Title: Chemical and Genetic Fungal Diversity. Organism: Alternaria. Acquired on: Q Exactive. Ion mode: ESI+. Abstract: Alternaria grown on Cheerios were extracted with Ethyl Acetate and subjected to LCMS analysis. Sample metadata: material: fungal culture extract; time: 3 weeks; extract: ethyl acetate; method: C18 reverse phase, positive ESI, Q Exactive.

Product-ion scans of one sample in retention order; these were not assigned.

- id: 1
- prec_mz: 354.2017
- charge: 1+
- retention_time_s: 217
Peak	Mass	RA (%)
1	179.117	100
2	354.201	72
3	308.196	44
4	293.133	30
5	223.107	16
6	208.144	9
7	321.127	8
8	249.107	7
9	279.119	5
10	180.121	5
11	309.199	5
12	141.066	5
13	261.107	4
14	86.096	4
15	254.149	4
16	204.110	3
17	217.081	3
18	97.076	3

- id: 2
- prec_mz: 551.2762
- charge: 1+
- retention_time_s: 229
Peak	Mass	RA (%)
1	337.158	100
2	249.106	40
3	551.276	38
4	293.132	34
5	325.158	26
6	205.080	16
7	369.184	12
8	338.161	6
9	237.106	5
10	261.106	3
11	217.080	3
12	165.088	2

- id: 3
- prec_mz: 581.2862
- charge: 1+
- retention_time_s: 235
Peak	Mass	RA (%)
1	337.158	100
2	249.106	61
3	519.250	45
4	551.276	38
5	293.132	26
6	325.158	20
7	261.106	18
8	217.080	18
9	487.223	12
10	205.080	10
11	338.161	7
12	237.106	7
13	520.252	6
14	552.278	5
15	369.185	3
16	250.109	3
17	281.133	2

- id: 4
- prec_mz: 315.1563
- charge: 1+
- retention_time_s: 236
Peak	Mass	RA (%)
1	315.156	100
2	163.072	78
3	177.088	45
4	207.098	18
5	239.124	10
6	209.114	7
7	72.081	4
8	101.034	4
9	169.096	3
10	86.096	3
11	164.077	3
12	144.044	2
13	253.139	2
14	178.092	2
15	102.091	2
16	283.150	2
17	297.081	2
18	121.064	2

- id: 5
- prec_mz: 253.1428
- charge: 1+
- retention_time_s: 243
Peak	Mass	RA (%)
1	253.141	100
2	115.075	65
3	143.070	63
4	81.070	48
5	97.065	40
6	189.127	38
7	207.137	34
8	111.080	33
9	235.131	28
10	193.086	25
11	79.054	24
12	109.065	23
13	161.132	21
14	217.122	21
15	93.070	19
16	207.100	18
17	69.070	18
18	125.060	17

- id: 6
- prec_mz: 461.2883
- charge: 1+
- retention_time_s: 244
Peak	Mass	RA (%)
1	425.267	100
2	407.257	61
3	443.278	59
4	85.065	37
5	424.255	29
6	113.059	27
7	311.200	21
8	283.169	20
9	337.215	19
10	265.158	19
11	301.179	18
12	123.080	18
13	389.247	18
14	426.271	14
15	442.266	14
16	95.085	12
17	121.065	11
18	313.216	11

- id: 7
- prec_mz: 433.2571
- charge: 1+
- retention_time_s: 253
Peak	Mass	RA (%)
1	397.237	100
2	415.248	89
3	433.255	70
4	379.226	51
5	119.085	50
6	95.085	49
7	85.065	47
8	81.070	46
9	107.085	46
10	113.096	43
11	93.070	40
12	137.096	37
13	177.090	35
14	120.081	34
15	121.101	33
16	165.090	33
17	109.065	31
18	289.180	28

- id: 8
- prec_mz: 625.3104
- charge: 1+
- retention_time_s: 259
Peak	Mass	RA (%)
1	249.106	100
2	337.158	96
3	563.275	63
4	217.080	40
5	369.184	33
6	261.106	27
7	367.169	23
8	595.302	23
9	293.132	15
10	531.250	12
11	399.195	9
12	564.278	9
13	207.098	8
14	338.161	7
15	625.311	6
16	177.088	5
17	279.117	5
18	250.109	5

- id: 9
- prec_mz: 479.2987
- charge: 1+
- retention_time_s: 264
Peak	Mass	RA (%)
1	443.278	100
2	85.065	77
3	425.267	74
4	461.289	67
5	113.059	62
6	109.101	61
7	159.116	37
8	415.283	35
9	81.070	33
10	407.257	29
11	147.117	28
12	439.245	26
13	283.169	24
14	397.273	23
15	145.101	23
16	107.085	23
17	267.210	21
18	67.054	21

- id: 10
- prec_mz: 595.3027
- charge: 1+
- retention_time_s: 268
Peak	Mass	RA (%)
1	337.158	100
2	249.106	57
3	595.302	21
4	281.133	10
5	338.161	8
6	293.132	6
7	563.275	4
8	261.107	4
9	325.159	3
10	369.186	3
11	250.109	2

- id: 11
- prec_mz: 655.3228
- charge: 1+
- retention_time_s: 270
Peak	Mass	RA (%)
1	337.158	100
2	217.080	68
3	563.275	55
4	249.106	53
5	293.132	48
6	261.106	48
7	369.184	44
8	325.158	24
9	531.249	20
10	595.301	16
11	279.117	14
12	367.169	12
13	593.286	10
14	399.195	9
15	564.278	9
16	607.301	8
17	338.161	8
18	625.313	5

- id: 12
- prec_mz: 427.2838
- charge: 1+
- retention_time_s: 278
Peak	Mass	RA (%)
1	267.174	100
2	409.272	63
3	85.065	55
4	249.163	48
5	113.059	41
6	279.210	28
7	391.262	22
8	157.101	19
9	67.054	14
10	179.106	13
11	268.177	13
12	410.275	12
13	229.158	12
14	351.230	11
15	121.065	11
16	95.049	11
17	95.085	10
18	408.259	10

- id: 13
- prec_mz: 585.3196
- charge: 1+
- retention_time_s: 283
Peak	Mass	RA (%)
1	165.088	100
2	195.098	100
3	177.088	59
4	207.098	57
5	283.151	25
6	301.161	6
7	271.151	5
8	253.140	5
9	241.140	4
10	289.161	4
11	196.102	4
12	166.092	3
13	208.102	3
14	585.320	3
15	269.135	3
16	377.213	3
17	545.240	2
18	178.092	2

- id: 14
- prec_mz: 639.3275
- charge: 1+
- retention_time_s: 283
Peak	Mass	RA (%)
1	639.327	100
2	337.158	27
3	293.132	13
4	369.185	11
5	249.106	9
6	177.088	9
7	207.098	8
8	165.088	8
9	413.210	8
10	261.106	5
11	607.302	5
12	195.098	4
13	325.158	4
14	381.185	4
15	534.249	4
16	281.133	3
17	310.148	3
18	575.275	3

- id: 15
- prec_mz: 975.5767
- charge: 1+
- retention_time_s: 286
Peak	Mass	RA (%)
1	513.281	100
2	387.213	19
3	485.286	16
4	514.284	15
5	484.266	4
6	486.290	2
7	388.216	2

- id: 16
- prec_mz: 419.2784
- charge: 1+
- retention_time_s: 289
Peak	Mass	RA (%)
1	383.257	100
2	401.269	84
3	365.246	78
4	95.085	63
5	107.085	62
6	133.101	58
7	121.101	56
8	159.116	55
9	81.070	50
10	119.085	48
11	93.070	47
12	147.116	46
13	109.101	40
14	161.132	39
15	135.117	37
16	173.132	35
17	145.101	34
18	105.070	31

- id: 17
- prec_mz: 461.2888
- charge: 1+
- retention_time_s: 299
Peak	Mass	RA (%)
1	407.257	100
2	443.278	93
3	425.268	88
4	461.293	86
5	85.065	84
6	313.215	79
7	113.059	64
8	283.169	51
9	295.205	27
10	389.247	26
11	265.158	23
12	385.237	22
13	426.270	21
14	161.132	20
15	444.281	19
16	67.054	19
17	367.225	18
18	408.259	18

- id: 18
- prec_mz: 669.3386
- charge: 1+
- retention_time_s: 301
Peak	Mass	RA (%)
1	337.159	100
2	607.302	35
3	369.185	32
4	261.107	17
5	325.158	9
6	293.132	9
7	338.161	8
8	669.340	6
9	608.304	5
10	639.329	3
11	370.188	3

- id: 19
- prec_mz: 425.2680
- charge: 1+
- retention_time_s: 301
Peak	Mass	RA (%)
1	425.265	100
2	265.158	92
3	407.256	91
4	85.065	69
5	137.096	62
6	283.169	61
7	159.080	44
8	113.059	39
9	247.148	36
10	389.246	34
11	295.205	27
12	95.085	24
13	67.054	21
14	161.096	21
15	169.101	18
16	408.259	18
17	157.101	18
18	171.116	18

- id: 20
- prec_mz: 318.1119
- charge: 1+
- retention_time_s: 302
Peak	Mass	RA (%)
1	272.080	100
2	290.090	31
3	295.096	26
4	254.069	11
5	287.018	9
6	273.083	6
7	277.088	5
8	95.085	5
9	161.096	4
10	81.070	4
11	121.065	4
12	313.106	4
13	109.101	4
14	236.057	4
15	93.070	3
16	204.085	3
17	318.114	3
18	107.085	3

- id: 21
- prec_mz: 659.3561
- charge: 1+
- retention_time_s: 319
Peak	Mass	RA (%)
1	177.088	100
2	207.098	99
3	283.151	36
4	163.072	15
5	253.140	9
6	301.161	8
7	269.135	7
8	239.124	7
9	208.102	5
10	178.092	4
11	223.130	4
12	237.109	4
13	284.153	3

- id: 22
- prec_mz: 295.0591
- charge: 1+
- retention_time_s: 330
Peak	Mass	RA (%)
1	295.059	100
2	255.028	1

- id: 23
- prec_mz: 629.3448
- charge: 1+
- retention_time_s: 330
Peak	Mass	RA (%)
1	207.098	100
2	177.088	100
3	283.151	58
4	301.161	16
5	253.140	6
6	269.135	5
7	208.102	5
8	284.153	4
9	178.092	4
10	315.177	3

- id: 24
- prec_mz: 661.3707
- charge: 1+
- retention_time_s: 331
Peak	Mass	RA (%)
1	207.098	100
2	177.088	88
3	283.151	61
4	301.161	18
5	315.177	6
6	253.140	6
7	269.135	5
8	208.102	5
9	163.072	4
10	284.153	4
11	178.092	3
12	239.125	3

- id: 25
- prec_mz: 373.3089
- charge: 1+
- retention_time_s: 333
Peak	Mass	RA (%)
1	109.101	100
2	95.085	85
3	355.299	77
4	81.070	71
5	373.313	65
6	133.101	65
7	107.085	62
8	121.101	51
9	123.116	44
10	135.117	43
11	119.085	38
12	93.070	35
13	161.132	35
14	147.116	33
15	159.116	32
16	175.148	32
17	332.220	31
18	149.132	29

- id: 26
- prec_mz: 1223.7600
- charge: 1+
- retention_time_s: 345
Peak	Mass	RA (%)
1	616.365	100
2	630.380	58
3	617.368	15
4	631.383	9
5	360.224	3
6	588.371	2

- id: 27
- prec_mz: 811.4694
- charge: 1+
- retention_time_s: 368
Peak	Mass	RA (%)
1	365.169	100
2	321.179	75
3	366.172	13
4	322.182	9
5	62.982	5
6	339.189	2

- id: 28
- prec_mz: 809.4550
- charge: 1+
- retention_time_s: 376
Peak	Mass	RA (%)
1	365.168	100
2	321.179	98
3	366.172	12
4	62.982	11
5	322.182	11
6	133.023	3
7	339.189	3
8	362.205	3

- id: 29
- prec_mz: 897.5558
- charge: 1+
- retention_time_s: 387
Peak	Mass	RA (%)
1	452.275	100
2	450.260	23
3	453.279	15
4	468.270	13
5	236.089	10
6	434.265	8
7	257.187	4
8	451.263	4

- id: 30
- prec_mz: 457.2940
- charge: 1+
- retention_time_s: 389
Peak	Mass	RA (%)
1	69.070	100
2	203.179	95
3	119.085	64
4	133.101	57
5	81.070	56
6	147.116	54
7	95.085	50
8	439.283	48
9	161.132	48
10	83.085	47
11	107.085	44
12	97.065	41
13	415.320	41
14	109.065	34
15	121.101	34
16	109.101	33
17	325.177	32
18	135.117	31

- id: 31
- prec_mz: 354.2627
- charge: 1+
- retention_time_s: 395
Peak	Mass	RA (%)
1	200.128	100
2	182.117	97
3	312.252	89
4	354.265	53
5	242.138	50
6	224.127	35
7	71.085	29
8	57.070	27
9	81.070	24
10	95.085	23
11	183.101	23
12	109.101	23
13	165.091	21
14	294.242	16
15	121.101	15
16	69.070	15
17	67.054	14
18	183.138	14

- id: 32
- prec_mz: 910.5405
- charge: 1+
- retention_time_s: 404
Peak	Mass	RA (%)
1	452.276	100
2	453.279	15
3	236.089	12
4	434.265	10
5	482.250	8
6	450.260	6
7	451.264	5
8	257.187	4
9	481.254	2

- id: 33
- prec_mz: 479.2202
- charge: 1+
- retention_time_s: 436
Peak	Mass	RA (%)
1	412.178	100
2	435.194	47
3	438.260	44
4	394.167	32
5	74.096	29
6	194.078	16
7	413.181	14
8	430.189	12
9	214.107	11
10	436.197	7
11	439.264	6
12	456.206	5
13	75.100	5
14	395.170	4
15	161.132	4
16	170.117	3
17	95.085	3
18	479.217	3

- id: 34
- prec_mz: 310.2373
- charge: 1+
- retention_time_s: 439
Peak	Mass	RA (%)
1	310.239	100
2	71.049	83
3	86.060	74
4	250.216	45
5	69.033	45
6	95.085	39
7	109.101	37
8	69.070	34
9	81.070	32
10	83.085	31
11	97.101	26
12	67.054	24
13	292.227	21
14	293.211	21
15	55.054	20
16	100.075	19
17	68.049	17
18	98.060	16

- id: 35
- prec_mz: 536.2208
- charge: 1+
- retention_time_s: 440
Peak	Mass	RA (%)
1	454.166	100
2	410.140	60
3	495.193	28
4	408.124	26
5	455.169	16
6	411.143	9
7	472.178	7
8	409.136	6
9	451.167	6
10	496.196	5
11	199.132	4
12	453.167	3
13	74.096	3
14	95.085	3
15	392.129	3
16	71.049	3
17	452.158	3
18	394.110	2

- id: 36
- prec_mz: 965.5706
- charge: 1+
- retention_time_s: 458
Peak	Mass	RA (%)
1	481.291	100
2	507.270	85
3	355.223	25
4	508.273	14
5	482.296	13
6	356.227	3

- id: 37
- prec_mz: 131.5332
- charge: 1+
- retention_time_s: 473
Peak	Mass	RA (%)
1	111.020	100
2	88.004	61
3	97.009	44
4	112.018	23
5	115.964	15
6	87.004	15
7	110.020	14
8	89.002	13
9	86.096	12
10	98.007	12
11	113.963	8
12	100.013	7
13	78.998	6
14	120.025	6
15	70.092	4
16	106.015	4
17	117.959	4
18	91.054	3

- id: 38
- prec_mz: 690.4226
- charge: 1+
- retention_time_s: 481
Peak	Mass	RA (%)
1	690.426	100
2	184.073	45
3	350.193	16
4	336.177	9
5	86.096	6
6	232.130	5
7	563.328	5
8	307.284	3
9	306.279	2
10	577.345	2
11	210.148	2
12	463.276	2
13	124.999	2
14	218.115	1
15	250.140	1
16	278.174	1
17	351.195	1
18	368.202	1

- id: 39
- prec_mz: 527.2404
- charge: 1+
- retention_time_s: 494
Peak	Mass	RA (%)
1	287.029	100
2	415.164	81
3	413.149	56
4	486.214	37
5	414.157	31
6	456.191	29
7	296.065	26
8	412.141	26
9	504.224	22
10	527.238	20
11	416.171	19
12	410.125	19
13	382.130	18
14	428.135	17
15	448.198	15
16	451.152	13
17	400.142	13
18	226.001	12

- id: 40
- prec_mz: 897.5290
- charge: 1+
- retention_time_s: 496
Peak	Mass	RA (%)
1	486.253	100
2	509.269	52
3	468.245	49
4	879.514	38
5	432.205	29
6	504.264	25
7	450.220	21
8	396.184	18
9	414.197	13
10	487.258	13
11	880.517	12
12	455.224	9
13	413.147	9
14	510.273	8
15	491.257	8
16	681.338	7
17	469.256	6
18	394.167	6

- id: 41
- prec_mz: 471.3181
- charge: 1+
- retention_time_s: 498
Peak	Mass	RA (%)
1	471.320	100
2	214.107	68
3	170.117	14
4	340.226	10
5	411.299	9
6	196.096	9
7	358.237	6
8	412.283	6
9	394.273	4
10	217.195	4
11	182.117	4
12	196.133	3
13	161.132	3
14	215.110	3
15	260.201	3
16	429.310	3
17	243.174	3
18	145.101	2

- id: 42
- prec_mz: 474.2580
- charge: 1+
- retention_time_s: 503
Peak	Mass	RA (%)
1	474.257	100
2	229.068	24
3	273.058	22
4	62.982	8
5	456.247	7
6	241.068	7
7	190.083	7
8	173.005	5
9	430.232	4
10	404.215	4
11	214.081	3
12	403.208	3
13	432.174	3
14	171.998	2
15	434.265	2
16	77.969	2
17	402.200	2
18	433.178	2

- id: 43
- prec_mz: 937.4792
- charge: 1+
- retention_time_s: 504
Peak	Mass	RA (%)
1	937.481	100
2	236.089	40
3	437.146	40
4	435.130	37
5	309.011	30
6	380.218	27
7	509.203	23
8	434.265	11
9	526.206	9
10	478.173	9
11	466.184	8
12	436.133	8
13	438.151	7
14	491.193	7
15	476.158	6
16	350.037	5
17	919.468	5
18	348.070	4

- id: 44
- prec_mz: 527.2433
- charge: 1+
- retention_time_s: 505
Peak	Mass	RA (%)
1	287.029	100
2	415.163	84
3	413.149	63
4	486.214	37
5	527.241	35
6	414.156	34
7	456.191	29
8	296.066	28
9	412.140	27
10	504.224	24
11	416.170	18
12	410.124	18
13	428.136	18
14	382.130	17
15	448.199	17
16	226.001	15
17	399.134	13
18	400.140	12

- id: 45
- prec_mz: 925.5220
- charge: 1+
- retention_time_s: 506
Peak	Mass	RA (%)
1	474.257	100
2	475.260	15
3	229.068	11
4	273.058	10
5	135.080	6
6	191.106	5
7	456.247	4
8	430.231	3
9	241.068	3
10	404.215	3
11	173.005	2

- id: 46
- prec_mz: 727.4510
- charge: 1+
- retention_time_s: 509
Peak	Mass	RA (%)
1	727.451	100
2	299.197	19
3	325.176	16
4	343.187	4
5	425.264	4
6	407.254	3
7	232.070	2
8	300.200	2
9	326.179	2
10	493.255	2
11	308.293	1
12	210.149	1
13	233.077	1
14	340.224	1
15	245.078	1
16	398.207	1
17	366.204	1
18	95.085	1

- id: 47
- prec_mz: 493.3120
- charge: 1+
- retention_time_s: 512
Peak	Mass	RA (%)
1	493.312	100
2	452.276	55
3	407.276	30
4	236.089	18
5	453.279	10
6	434.265	5
7	408.283	4
8	380.219	3
9	87.044	3
10	283.263	3
11	381.225	2
12	135.080	2
13	451.317	2
14	109.101	2
15	163.023	2
16	57.070	2
17	89.059	2
18	69.070	1

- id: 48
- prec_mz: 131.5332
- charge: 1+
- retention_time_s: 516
Peak	Mass	RA (%)
1	88.004	100
2	111.020	94
3	97.009	67
4	112.018	24
5	115.964	24
6	89.002	21
7	87.004	12
8	98.007	12
9	120.025	8
10	100.013	8
11	78.998	7
12	86.096	5
13	106.014	5
14	113.963	5
15	116.972	5
16	110.020	4
17	117.959	4
18	70.090	3

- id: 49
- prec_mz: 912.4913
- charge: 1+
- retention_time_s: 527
Peak	Mass	RA (%)
1	484.213	100
2	412.156	91
3	502.224	60
4	912.491	51
5	841.440	44
6	525.240	39
7	501.216	32
8	430.166	28
9	410.140	24
10	697.312	18
11	485.219	16
12	869.472	16
13	842.444	16
14	465.131	16
15	769.384	16
16	440.188	16
17	483.206	14
18	413.159	14

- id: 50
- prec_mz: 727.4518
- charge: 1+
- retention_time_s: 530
Peak	Mass	RA (%)
1	343.187	100
2	299.197	89
3	344.190	11
4	300.201	9
5	727.452	8
6	340.224	5
7	407.254	3
8	325.177	3

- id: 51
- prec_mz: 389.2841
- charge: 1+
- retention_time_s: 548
Peak	Mass	RA (%)
1	263.142	100
2	389.284	59
3	214.107	46
4	264.148	24
5	249.127	19
6	215.110	10
7	170.117	9
8	237.127	7
9	370.270	7
10	95.085	5
11	123.117	5
12	69.070	5
13	81.070	4
14	173.096	4
15	266.166	4
16	171.120	4
17	196.096	4
18	265.155	4

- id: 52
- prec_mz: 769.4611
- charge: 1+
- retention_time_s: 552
Peak	Mass	RA (%)
1	343.187	100
2	299.197	90
3	344.190	11
4	300.201	10
5	769.461	7
6	340.224	5
7	195.002	3
8	325.177	3
9	449.265	3

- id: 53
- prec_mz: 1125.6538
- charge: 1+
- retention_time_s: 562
Peak	Mass	RA (%)
1	1125.651	100
2	845.410	29
3	521.307	7
4	846.412	6
5	509.146	5
6	347.094	5
7	567.187	5
8	801.545	2
9	683.356	2
10	85.027	2
11	527.157	1
12	91.037	1
13	97.027	1
14	365.104	1
15	81.068	1
16	95.084	1
17	337.272	1
18	198.112	1

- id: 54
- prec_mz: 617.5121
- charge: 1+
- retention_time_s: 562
Peak	Mass	RA (%)
1	617.508	100
2	81.070	68
3	95.085	66
4	67.054	48
5	109.101	44
6	121.101	34
7	93.070	32
8	69.070	32
9	83.085	28
10	135.116	26
11	335.257	23
12	123.117	23
13	107.085	21
14	161.132	19
15	599.501	19
16	119.085	19
17	97.101	18
18	339.287	18

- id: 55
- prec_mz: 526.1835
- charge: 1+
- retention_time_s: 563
Peak	Mass	RA (%)
1	300.001	100
2	372.073	100
3	270.279	93
4	283.262	89
5	485.156	82
6	243.974	71
7	480.151	56
8	390.083	54
9	261.985	53
10	413.099	50
11	373.081	49
12	271.971	48
13	526.183	46
14	462.141	44
15	231.030	40
16	414.106	38
17	344.077	36
18	342.061	35

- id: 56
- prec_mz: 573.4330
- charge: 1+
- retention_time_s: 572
Peak	Mass	RA (%)
1	177.088	100
2	207.098	55
3	283.150	14
4	253.140	13
5	329.192	9
6	465.353	4
7	193.119	3
8	178.092	3
9	270.278	3
10	235.130	3
11	301.161	3
12	223.130	2
13	208.102	2

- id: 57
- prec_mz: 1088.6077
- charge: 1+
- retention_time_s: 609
Peak	Mass	RA (%)
1	1088.607	100
2	869.521	70
3	797.464	49
4	472.262	37
5	883.536	35
6	565.283	30
7	811.481	24
8	579.298	23
9	725.407	21
10	458.247	18
11	870.523	16
12	637.342	14
13	739.423	11
14	798.469	11
15	651.354	10
16	884.537	10
17	419.175	9
18	405.158	8

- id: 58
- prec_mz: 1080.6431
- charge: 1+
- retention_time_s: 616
Peak	Mass	RA (%)
1	651.356	100
2	579.299	95
3	472.262	47
4	883.536	42
5	419.174	39
6	865.526	38
7	633.345	32
8	433.190	21
9	652.359	18
10	580.302	15
11	418.215	13
12	793.469	12
13	811.480	12
14	884.540	11
15	847.515	11
16	866.529	11
17	447.205	10
18	607.330	10

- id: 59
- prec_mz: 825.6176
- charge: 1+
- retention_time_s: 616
Peak	Mass	RA (%)
1	352.174	100
2	334.164	77
3	288.159	32
4	242.153	22
5	306.169	21
6	270.148	18
7	316.153	17
8	260.164	15
9	243.137	11
10	353.178	11
11	464.299	8
12	335.168	8
13	71.085	5
14	95.085	4
15	244.167	4
16	298.143	4
17	261.145	4
18	67.054	3

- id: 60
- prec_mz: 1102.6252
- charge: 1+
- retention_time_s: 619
Peak	Mass	RA (%)
1	1102.624	100
2	883.537	98
3	811.480	70
4	472.262	63
5	579.299	48
6	739.422	31
7	651.356	22
8	884.539	20
9	454.252	16
10	419.174	14
11	812.483	14
12	593.314	11
13	418.215	10
14	433.190	9
15	865.525	8
16	400.205	8
17	793.469	7
18	649.340	7
